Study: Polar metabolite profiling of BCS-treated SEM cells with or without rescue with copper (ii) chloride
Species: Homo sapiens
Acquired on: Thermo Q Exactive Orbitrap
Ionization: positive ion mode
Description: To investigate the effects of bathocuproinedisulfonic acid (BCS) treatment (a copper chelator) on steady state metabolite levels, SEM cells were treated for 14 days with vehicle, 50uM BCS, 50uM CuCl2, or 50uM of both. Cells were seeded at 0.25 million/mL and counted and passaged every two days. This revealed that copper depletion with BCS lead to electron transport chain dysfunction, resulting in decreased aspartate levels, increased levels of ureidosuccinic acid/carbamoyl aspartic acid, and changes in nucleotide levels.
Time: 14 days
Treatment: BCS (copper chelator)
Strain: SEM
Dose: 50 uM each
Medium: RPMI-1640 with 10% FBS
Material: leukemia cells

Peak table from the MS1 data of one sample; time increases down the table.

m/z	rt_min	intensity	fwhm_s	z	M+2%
293.195	7.69	6.7e4	36	-	-
204.123	7.69	6.7e4	18	-	-
610.179	7.69	6.6e4	25	-	-
81.045	7.69	6.3e4	18	-	-
236.014	7.74	4.7e5	28	-	-
359.012	7.74	2.5e5	33	-	-
226.071	7.74	8.8e4	27	-	-
345.164	7.74	7.2e4	6	-	-
224.059	7.76	2.1e5	15	-	-
151.050	7.76	1.1e5	24	-	-
205.028	7.76	1.0e5	15	-	-
327.077	7.76	9.3e4	59	-	-
161.092	7.76	7.7e4	18	-	-
401.986	7.76	6.2e4	28	-	-
177.112	7.76	6.2e4	22	-	-
261.108	7.79	3.7e5	15	-	-
89.034	7.79	2.7e5	13	-	-
222.134	7.79	1.5e5	10	-	-
342.102	7.79	1.1e5	28	-	-
265.032	7.79	8.6e4	6	-	-
231.061	7.79	7.9e4	12	-	-
391.959	7.81	6.5e4	15	-	-
201.087	7.84	4.4e5	13	-	-
533.983	7.84	2.4e5	10	-	-
535.979	7.84	8.0e4	10	-	-
267.084	7.84	7.6e4	34	-	-
235.128	7.84	7.5e4	15	-	-
94.065	7.84	6.8e4	37	-	-
136.105	7.84	6.0e4	18	-	-
274.103	7.86	5.1e5	13	-	-
242.063	7.86	2.0e5	13	-	-
338.044	7.86	1.5e5	10	-	-
134.081	7.86	1.4e5	22	-	-
230.113	7.86	1.0e5	16	-	-
176.128	7.86	9.9e4	15	-	-
247.088	7.86	9.6e4	25	-	-
109.101	7.86	8.0e4	58	-	-
127.112	7.86	6.5e4	19	-	-
200.128	7.86	6.2e4	12	-	-
277.089	7.89	5.4e5	13	-	-
144.102	7.89	2.8e5	15	-	-
213.087	7.89	1.7e5	13	-	-
215.052	7.89	1.0e5	9	-	-
221.085	7.89	9.9e4	22	-	-
251.988	7.89	9.6e4	28	-	-
272.134	7.89	9.1e4	10	-	-
318.128	7.89	6.9e4	7	-	-
166.086	7.89	6.4e4	15	-	-
173.092	7.94	4.5e5	16	-	-
391.086	7.94	1.9e5	15	-	-
202.082	7.94	9.9e4	7	-	-
161.056	7.94	9.6e4	7	-	-
311.179	7.94	8.2e4	58	-	-
367.092	7.94	7.4e4	36	-	-
287.075	7.94	7.2e4	12	-	-
185.117	7.94	6.2e4	12	-	-
331.063	7.94	6.1e4	12	-	-
313.032	7.96	1.1e5	7	-	-
413.068	7.96	8.8e4	13	-	-
263.076	7.96	8.2e4	13	-	-
257.066	7.99	4.3e5	12	-	-
297.057	7.99	3.1e5	12	-	-
209.003	7.99	2.5e5	16	-	-
373.074	7.99	8.0e4	33	-	-
368.971	7.99	7.8e4	10	-	-
224.977	7.99	7.6e4	9	-	-
249.108	8.01	4.6e5	13	-	-
380.147	8.01	3.4e5	12	-	-
597.970	8.01	1.1e5	10	-	-
347.058	8.01	8.2e4	18	-	-
233.113	8.03	7.1e5	15	-	-
205.191	8.03	6.7e5	111	-	-
129.102	8.03	5.9e5	129	-	-
205.082	8.03	3.9e5	16	-	-
245.077	8.03	3.2e5	31	-	-
359.038	8.03	1.9e5	6	-	-
244.129	8.03	1.8e5	12	-	-
329.061	8.03	1.1e5	9	-	-
250.988	8.03	1.0e5	59	-	-
215.103	8.03	8.7e4	9	-	-
185.092	8.03	7.2e4	16	-	-
211.019	8.06	3.0e5	10	-	-
142.123	8.06	1.2e5	65	-	-
466.118	8.06	1.1e5	9	-	-
280.162	8.06	8.8e4	62	-	-
336.023	8.08	7.4e5	36	-	-
232.081	8.08	6.3e5	30	-	-
361.054	8.08	3.5e5	9	-	-
225.048	8.08	3.4e5	13	-	-
148.097	8.08	3.2e5	12	-	-
130.159	8.08	2.6e5	79	-	-
171.064	8.08	2.5e5	9	-	-
356.098	8.08	2.4e5	10	-	-
174.063	8.08	2.3e5	10	-	-
121.040	8.08	2.2e5	9	-	-
308.012	8.08	1.4e5	9	-	-
211.097	8.08	1.0e5	140	-	-
143.082	8.08	9.6e4	10	-	-
159.040	8.08	9.4e4	7	-	-
73.065	8.08	8.5e4	64	-	-
